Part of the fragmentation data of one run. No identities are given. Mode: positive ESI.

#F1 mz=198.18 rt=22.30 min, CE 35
strong (>30%): 80.94 92.87 95.20 96.71 104.94 120.92 128.16 135.08 156.99 180.25

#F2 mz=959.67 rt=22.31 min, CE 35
strong (>30%): 384.30
medium (5-30%): 880.61

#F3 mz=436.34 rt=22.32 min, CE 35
strong (>30%): 391.04
medium (5-30%): 166.90 375.80 391.68

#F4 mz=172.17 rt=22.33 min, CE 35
strong (>30%): 131.01
medium (5-30%): 67.02 112.61 148.77 154.17

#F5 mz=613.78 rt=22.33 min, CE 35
strong (>30%): 312.37 587.45
medium (5-30%): 503.24

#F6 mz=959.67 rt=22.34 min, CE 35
strong (>30%): 791.54 936.60

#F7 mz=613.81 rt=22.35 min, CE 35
strong (>30%): 177.27 307.53 613.96

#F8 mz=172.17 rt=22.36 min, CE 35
strong (>30%): 130.81 148.89 155.13
medium (5-30%): 59.91 136.78 154.28

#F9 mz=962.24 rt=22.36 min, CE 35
strong (>30%): 944.91
medium (5-30%): 573.62

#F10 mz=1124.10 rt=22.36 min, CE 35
strong (>30%): 322.14

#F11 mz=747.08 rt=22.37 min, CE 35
strong (>30%): 747.28

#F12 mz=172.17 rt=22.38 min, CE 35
strong (>30%): 130.94 154.10
medium (5-30%): 117.24 136.10 155.35

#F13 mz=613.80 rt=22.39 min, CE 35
strong (>30%): 337.74 567.89 596.77
medium (5-30%): 594.99

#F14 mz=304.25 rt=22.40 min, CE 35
strong (>30%): 258.93 262.86 286.85
medium (5-30%): 256.21 263.97 280.90 285.71

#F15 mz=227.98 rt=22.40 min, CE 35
strong (>30%): 186.99
medium (5-30%): 168.27 206.88

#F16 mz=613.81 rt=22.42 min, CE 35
strong (>30%): 596.43

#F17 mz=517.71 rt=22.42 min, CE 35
strong (>30%): 287.03 367.45 490.91 499.42

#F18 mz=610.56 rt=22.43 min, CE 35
strong (>30%): 550.36 564.60 568.83 586.71

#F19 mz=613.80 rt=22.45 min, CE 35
strong (>30%): 570.08 605.10
medium (5-30%): 191.09 455.19 568.24 599.75

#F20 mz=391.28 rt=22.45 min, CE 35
strong (>30%): 149.92 278.90 280.12
medium (5-30%): 261.17 374.89

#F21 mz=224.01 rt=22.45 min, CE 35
strong (>30%): 182.85
medium (5-30%): 181.27 206.81 208.21

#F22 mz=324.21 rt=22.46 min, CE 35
strong (>30%): 269.26
medium (5-30%): 268.36
weak (<5%): 147.95 172.01 191.16 241.09 283.88 287.65 306.98 313.83

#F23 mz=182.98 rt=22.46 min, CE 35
strong (>30%): 141.84
medium (5-30%): 164.99

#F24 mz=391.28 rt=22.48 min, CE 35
strong (>30%): 148.93
medium (5-30%): 150.05 279.81 360.83

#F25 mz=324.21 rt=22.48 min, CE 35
strong (>30%): 269.21
medium (5-30%): 268.34
weak (<5%): 138.86 152.83 239.17 307.11

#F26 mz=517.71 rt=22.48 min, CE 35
strong (>30%): 432.66 437.66

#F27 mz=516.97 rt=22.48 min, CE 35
strong (>30%): 266.37

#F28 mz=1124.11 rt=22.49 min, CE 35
strong (>30%): 618.30 891.17

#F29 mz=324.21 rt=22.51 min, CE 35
strong (>30%): 269.25
medium (5-30%): 268.07
weak (<5%): 213.06

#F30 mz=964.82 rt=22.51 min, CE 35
strong (>30%): 599.70 665.29

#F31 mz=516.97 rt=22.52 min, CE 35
strong (>30%): 470.89 499.14

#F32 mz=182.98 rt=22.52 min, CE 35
strong (>30%): 141.90
weak (<5%): 159.79 165.19

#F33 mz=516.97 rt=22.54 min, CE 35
strong (>30%): 473.39

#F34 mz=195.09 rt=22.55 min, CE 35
strong (>30%): 133.07 137.98
medium (5-30%): 88.97 153.88 176.52
weak (<5%): 139.18

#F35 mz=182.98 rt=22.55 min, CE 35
strong (>30%): 141.88
weak (<5%): 137.24 147.01 159.71 165.05 173.93

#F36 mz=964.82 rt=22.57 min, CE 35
strong (>30%): 696.87

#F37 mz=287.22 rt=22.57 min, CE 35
strong (>30%): 154.32 223.04 241.20 268.91
medium (5-30%): 191.20 197.88 251.20

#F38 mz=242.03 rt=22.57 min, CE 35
strong (>30%): 200.97 224.04 229.30
medium (5-30%): 150.46 166.13 200.30

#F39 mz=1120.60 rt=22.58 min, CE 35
strong (>30%): 879.13

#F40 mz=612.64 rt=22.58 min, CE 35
strong (>30%): 315.07 380.63 566.30

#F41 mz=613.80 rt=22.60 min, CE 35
strong (>30%): 171.03 315.77 595.38 613.43

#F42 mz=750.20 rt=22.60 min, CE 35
strong (>30%): 286.28

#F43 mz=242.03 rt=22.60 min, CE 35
strong (>30%): 200.98
medium (5-30%): 210.13 223.67

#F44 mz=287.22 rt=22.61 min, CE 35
strong (>30%): 242.86 251.30 266.29
medium (5-30%): 222.75

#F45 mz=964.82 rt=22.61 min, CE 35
strong (>30%): 720.13 919.46

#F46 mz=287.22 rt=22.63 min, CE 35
strong (>30%): 269.32 286.89

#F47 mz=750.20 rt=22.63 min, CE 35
strong (>30%): 614.21 659.48

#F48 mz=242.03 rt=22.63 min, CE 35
strong (>30%): 200.87 210.00
medium (5-30%): 99.01 122.80 149.23 197.05 214.25 221.59

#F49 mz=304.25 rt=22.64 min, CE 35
strong (>30%): 231.25 258.08 262.71 280.86 286.92
medium (5-30%): 259.14

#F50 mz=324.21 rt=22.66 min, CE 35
strong (>30%): 268.27
weak (<5%): 211.82 239.61 278.89

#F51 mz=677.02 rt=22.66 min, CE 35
strong (>30%): 594.28 640.68

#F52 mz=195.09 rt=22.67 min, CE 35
strong (>30%): 138.05
medium (5-30%): 88.86 133.09 153.96 177.01
weak (<5%): 99.90 106.92 151.39 183.41 195.13

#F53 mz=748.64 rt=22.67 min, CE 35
strong (>30%): 523.65

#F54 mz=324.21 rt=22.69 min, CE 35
strong (>30%): 268.19
weak (<5%): 212.11

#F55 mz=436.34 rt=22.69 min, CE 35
strong (>30%): 391.00
weak (<5%): 200.14 260.18 275.92 363.77 376.82 391.76 395.00 419.20

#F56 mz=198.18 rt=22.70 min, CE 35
strong (>30%): 69.06 111.08 114.12 156.76 179.92
medium (5-30%): 66.84 99.91 120.89 125.00 180.54

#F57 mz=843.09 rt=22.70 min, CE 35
strong (>30%): 825.84
medium (5-30%): 452.45

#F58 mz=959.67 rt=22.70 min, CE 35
strong (>30%): 352.83 413.59

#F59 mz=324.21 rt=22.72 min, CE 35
strong (>30%): 268.20
weak (<5%): 212.18

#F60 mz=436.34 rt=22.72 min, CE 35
strong (>30%): 391.18
medium (5-30%): 390.42 419.46

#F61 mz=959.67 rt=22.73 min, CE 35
strong (>30%): 396.41

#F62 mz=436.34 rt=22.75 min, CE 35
strong (>30%): 391.04
medium (5-30%): 418.26
weak (<5%): 129.91 260.68

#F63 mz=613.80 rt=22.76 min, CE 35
strong (>30%): 595.86

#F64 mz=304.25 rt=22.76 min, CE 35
strong (>30%): 199.31 235.34
medium (5-30%): 173.99 259.04 273.44 287.09

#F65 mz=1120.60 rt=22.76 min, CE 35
strong (>30%): 321.17 1103.29
medium (5-30%): 548.17

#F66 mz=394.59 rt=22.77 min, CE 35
strong (>30%): 151.46 171.78 374.83
medium (5-30%): 235.90 348.93

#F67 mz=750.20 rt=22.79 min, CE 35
strong (>30%): 571.66 729.78
medium (5-30%): 707.59

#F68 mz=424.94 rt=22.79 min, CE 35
strong (>30%): 380.75
medium (5-30%): 210.98 338.89

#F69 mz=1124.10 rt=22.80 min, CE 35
strong (>30%): 766.99 793.33 801.07
medium (5-30%): 780.23

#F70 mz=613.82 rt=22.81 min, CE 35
strong (>30%): 235.32

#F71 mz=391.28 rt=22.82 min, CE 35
strong (>30%): 227.25 233.15 279.43 280.06 368.28 375.07

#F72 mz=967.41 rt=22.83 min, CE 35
strong (>30%): 352.45 934.03

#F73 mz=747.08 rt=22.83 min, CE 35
strong (>30%): 267.43 465.35

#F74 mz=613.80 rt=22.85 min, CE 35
strong (>30%): 439.88 596.01
medium (5-30%): 358.08

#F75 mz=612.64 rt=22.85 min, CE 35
strong (>30%): 566.03 583.05 590.34

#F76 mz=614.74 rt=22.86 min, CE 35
strong (>30%): 171.04

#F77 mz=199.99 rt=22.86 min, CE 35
strong (>30%): 158.91
medium (5-30%): 82.82 128.88
weak (<5%): 111.02 111.99 137.84 182.02

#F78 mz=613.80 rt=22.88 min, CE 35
strong (>30%): 613.17

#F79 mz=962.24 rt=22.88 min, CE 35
strong (>30%): 915.50
medium (5-30%): 520.59

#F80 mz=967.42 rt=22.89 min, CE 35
strong (>30%): 563.01

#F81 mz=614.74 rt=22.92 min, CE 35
strong (>30%): 578.57

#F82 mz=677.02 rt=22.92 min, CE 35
strong (>30%): 562.01

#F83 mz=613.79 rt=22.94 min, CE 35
strong (>30%): 282.76 331.02 586.87 592.08 594.86
medium (5-30%): 550.24

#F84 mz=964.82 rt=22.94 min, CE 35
strong (>30%): 356.29 937.33

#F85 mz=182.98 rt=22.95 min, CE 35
strong (>30%): 141.92
weak (<5%): 139.06 141.32 154.65 159.77

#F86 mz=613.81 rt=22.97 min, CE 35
strong (>30%): 432.18 613.90

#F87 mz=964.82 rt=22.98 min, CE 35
strong (>30%): 615.22 768.87 918.73

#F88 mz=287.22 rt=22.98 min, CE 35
strong (>30%): 232.30 269.22
medium (5-30%): 246.04

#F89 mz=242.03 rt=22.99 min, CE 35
strong (>30%): 200.80
medium (5-30%): 170.39 199.08 218.46 224.07

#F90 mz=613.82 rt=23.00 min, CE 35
strong (>30%): 507.43 595.06
medium (5-30%): 409.14 494.46

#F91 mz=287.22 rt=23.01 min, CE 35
strong (>30%): 198.79 245.78 269.00
medium (5-30%): 125.11

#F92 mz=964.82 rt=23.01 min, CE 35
strong (>30%): 749.19 901.63 946.61

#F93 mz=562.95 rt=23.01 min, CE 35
strong (>30%): 222.06 521.65

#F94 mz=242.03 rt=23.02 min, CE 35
strong (>30%): 200.92
medium (5-30%): 183.10 205.07 223.42
weak (<5%): 105.89 136.11 209.90 224.35

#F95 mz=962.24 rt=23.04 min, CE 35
strong (>30%): 527.58 929.23 943.71
medium (5-30%): 907.53

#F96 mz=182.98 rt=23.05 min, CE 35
strong (>30%): 141.85
weak (<5%): 138.94 159.83 165.15

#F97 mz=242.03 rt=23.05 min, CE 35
strong (>30%): 200.75
medium (5-30%): 224.13 225.23
weak (<5%): 210.17

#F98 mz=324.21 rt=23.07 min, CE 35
strong (>30%): 268.15
medium (5-30%): 212.21

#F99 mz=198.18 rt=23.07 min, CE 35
strong (>30%): 82.92 93.01 94.92 96.97 106.95 113.99 121.08 128.03 156.90 180.05

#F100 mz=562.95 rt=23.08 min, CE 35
strong (>30%): 277.18

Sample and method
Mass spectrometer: LTQ-FT (Thermo Fisher Scientific)
Sample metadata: blank or medium control
Study: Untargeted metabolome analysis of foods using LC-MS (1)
